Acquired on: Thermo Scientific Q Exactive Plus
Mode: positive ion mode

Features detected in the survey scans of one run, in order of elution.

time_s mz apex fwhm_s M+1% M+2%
854 122.096 6.2e5 58 - -
854 450.379 5.8e5 8 - -
854 781.527 5.5e5 3 - -
854 652.455 5.2e5 5 - -
855 593.332 2.4e6 3 37 -
855 448.337 1.6e6 6 60 -
855 85.100 1.4e6 7 - -
855 602.388 1.2e6 4 - -
855 163.990 1.0e6 35 - -
855 737.500 9.6e5 3 - -
855 174.128 7.7e5 120 - -
855 100.112 7.7e5 138 - -
855 558.400 6.2e5 4 - -
855 786.599 5.8e5 12 - -
855 136.021 5.6e5 44 - -
855 98.013 5.5e5 31 - -
855 89.058 5.0e5 9 - -
855 184.985 4.7e5 39 - -
855 496.419 4.1e6 5 30 -
855 526.394 2.9e6 4 30 -
855 113.963 2.1e6 40 - -
855 601.439 9.5e5 9 72 -
855 702.499 8.0e5 3 - -
855 405.300 7.2e5 3 - -
855 482.404 6.7e5 5 - -
855 102.128 4.4e5 73 - -
856 431.351 4.0e6 3 34 -
856 693.475 1.4e6 3 - -
856 536.389 1.0e6 4 60 -
856 466.328 6.3e5 6 - -
856 832.597 6.1e5 7 59 -
857 441.372 2.6e6 3 34 -
857 559.381 1.0e6 3 - -
857 97.424 8.3e5 9 - -
857 110.521 7.3e5 4 - -
858 482.368 3.2e6 4 25 -
858 514.376 2.0e6 4 53 -
858 649.448 1.8e6 4 33 -
858 788.535 1.6e6 6 36 11
858 658.472 1.4e6 3 - -
858 89.507 1.4e6 31 - -
858 834.612 1.3e6 6 - -
858 369.347 7.3e5 3 - -
858 85.102 6.9e5 11 - -
858 428.801 5.5e5 5 - -
858 438.378 4.7e5 5 - -
858 904.654 4.6e5 8 - -
859 605.422 2.7e6 4 38 -
859 433.378 2.2e6 3 - -
859 461.344 1.9e6 7 52 -
859 515.355 1.5e6 3 28 -
859 514.336 9.8e5 3 - -
859 97.514 5.4e5 32 - -
859 614.446 2.6e6 3 33 -
859 408.368 1.7e6 3 - -
859 280.263 1.3e6 4 - -
859 579.426 9.7e5 9 76 -
859 463.822 5.9e5 6 51 -
859 322.274 5.4e5 3 - -
859 778.493 5.1e5 3 - -
859 452.831 5.1e5 8 44 -
859 586.414 4.4e5 6 77 -
860 790.587 2.5e6 6 43 12
860 228.232 1.5e6 3 - -
860 539.414 1.1e6 3 - -
860 205.017 8.8e5 32 - -
860 564.402 6.5e5 5 51 -
861 471.328 4.1e6 3 30 -
861 438.342 2.6e6 4 26 -
861 495.388 2.0e6 3 - -
861 557.413 1.2e6 7 77 -
861 540.445 8.5e5 3 - -
861 472.827 8.3e5 3 - -
861 922.665 6.2e5 3 - -
862 593.332 2.4e6 4 44 -
862 110.522 8.7e5 7 - -
862 109.022 7.5e5 21 - -
862 615.314 6.8e5 3 - -
862 364.341 5.6e5 3 - -
862 542.389 4.7e5 6 64 -
863 878.638 2.5e6 4 42 -
863 876.624 2.1e6 7 - -
863 535.399 1.7e6 7 51 -
863 496.419 1.4e6 4 - -
863 690.441 1.3e6 3 35 -
863 613.299 1.2e6 3 - -
863 450.814 1.2e6 4 44 -
863 470.311 1.0e6 3 - -
863 707.491 6.5e5 6 - -
863 751.516 6.5e5 5 - -
863 427.302 3.4e6 3 25 18
863 439.824 8.8e5 4 55 -
863 394.316 7.5e5 3 - -
863 498.363 7.5e5 10 45 -
864 646.415 1.2e6 4 40 -
864 520.375 4.9e5 6 50 -
865 834.614 3.7e6 3 45 14
865 426.324 3.1e6 3 41 -
865 428.802 1.3e6 3 47 -
865 417.811 9.9e5 3 45 -
865 877.627 9.6e5 7 - -
866 383.276 1.1e6 3 - -
866 487.324 8.7e5 3 - -
866 429.372 5.8e5 8 - -
866 628.462 5.6e5 6 49 -
866 802.551 5.3e5 5 50 -
867 405.345 1.7e6 4 28 -
867 602.389 1.5e6 3 42 -
867 660.515 9.2e5 5 - -
867 192.185 8.0e5 2 - -
867 795.542 5.4e5 3 - -
867 447.329 5.2e5 3 47 -
867 513.387 9.3e5 10 60 -
867 443.298 6.8e5 2 - -
867 428.421 4.8e5 3 - -
868 275.258 1.3e6 3 - -
868 558.363 1.2e6 4 32 -
868 297.240 1.1e6 3 - -
868 751.517 6.5e5 4 31 -
869 334.295 1.4e6 3 - -
869 110.522 4.8e5 13 - -
870 613.299 2.7e6 4 32 7
870 394.316 2.5e6 3 24 -
870 590.309 6.7e5 9 - -
870 452.357 5.5e5 7 28 -
870 656.493 4.8e5 5 - -
870 306.279 4.7e5 2 - -
870 564.403 4.6e5 6 57 -
870 707.491 1.4e6 3 38 -
870 540.410 8.2e5 5 31 -
870 538.518 7.5e5 19 41 -
870 492.363 4.9e5 3 53 -
870 484.472 4.5e5 13 37 -
871 447.394 6.0e5 3 - -
871 672.488 5.3e5 4 - -
872 663.464 1.9e6 3 37 -
872 514.337 1.2e6 3 - -
872 612.467 1.1e6 3 - -
872 470.350 9.0e5 4 55 -
872 744.546 4.9e5 3 56 -
872 395.363 4.5e5 4 - -
873 295.263 1.4e6 3 - -
873 482.860 1.1e6 9 54 -
873 448.337 1.1e6 4 44 -
873 493.851 9.6e5 10 54 -
873 846.577 9.0e5 6 38 13
873 350.290 5.5e5 3 - -
874 700.519 7.4e5 4 45 -
874 628.462 6.7e5 5 - -
874 619.438 2.5e6 3 35 -
874 568.441 1.6e6 3 31 -
874 964.712 5.6e5 10 46 16
874 834.613 4.9e5 4 - -
875 531.273 2.5e6 3 35 -
875 656.493 1.8e6 4 36 -
875 576.331 7.2e5 3 38 -
875 499.371 4.9e5 6 18 -
875 630.962 4.8e5 9 46 -
875 553.255 4.4e5 3 - -
876 575.412 3.5e6 4 32 7
876 584.436 1.3e6 3 34 -
876 790.587 8.3e5 4 46 -
876 553.430 7.3e5 4 32 -
876 452.357 5.6e5 4 - -
876 652.473 4.9e5 8 73 -
876 598.488 4.7e5 3 - -
878 612.467 3.3e6 3 33 -
878 490.365 1.8e6 9 52 -
878 746.561 1.6e6 4 42 -
878 630.459 5.5e5 9 - -
878 540.410 2.1e6 3 31 -
878 509.404 1.6e6 4 26 -
878 554.462 7.7e5 4 29 -
878 608.447 7.4e5 9 75 -
879 702.535 3.1e6 4 39 10
879 672.488 6.2e5 3 - -
879 723.540 5.1e5 21 88 -
880 397.378 3.4e6 4 23 -
880 465.378 2.5e6 3 26 -
880 256.263 1.7e6 3 15 -
880 510.436 1.3e6 3 26 -
880 586.433 7.9e5 9 61 -
880 455.345 7.2e5 6 52 -
880 419.360 5.2e5 3 - -
880 663.464 4.9e5 3 - -
881 409.378 4.0e6 3 31 -
881 496.383 2.2e6 4 33 -
881 476.350 1.8e6 8 47 -
881 521.383 9.1e5 4 43 -
881 527.384 8.5e5 10 62 -
881 628.462 7.5e5 4 - -
881 431.360 6.9e5 3 23 -
882 421.352 2.9e6 4 23 -
882 619.438 6.8e5 4 - -
882 478.828 5.7e5 6 51 -
882 529.371 5.4e5 3 - -
882 467.837 5.3e5 6 55 -
882 575.412 1.2e6 3 - -
882 466.409 1.1e6 4 32 -
882 564.420 7.6e5 10 79 -
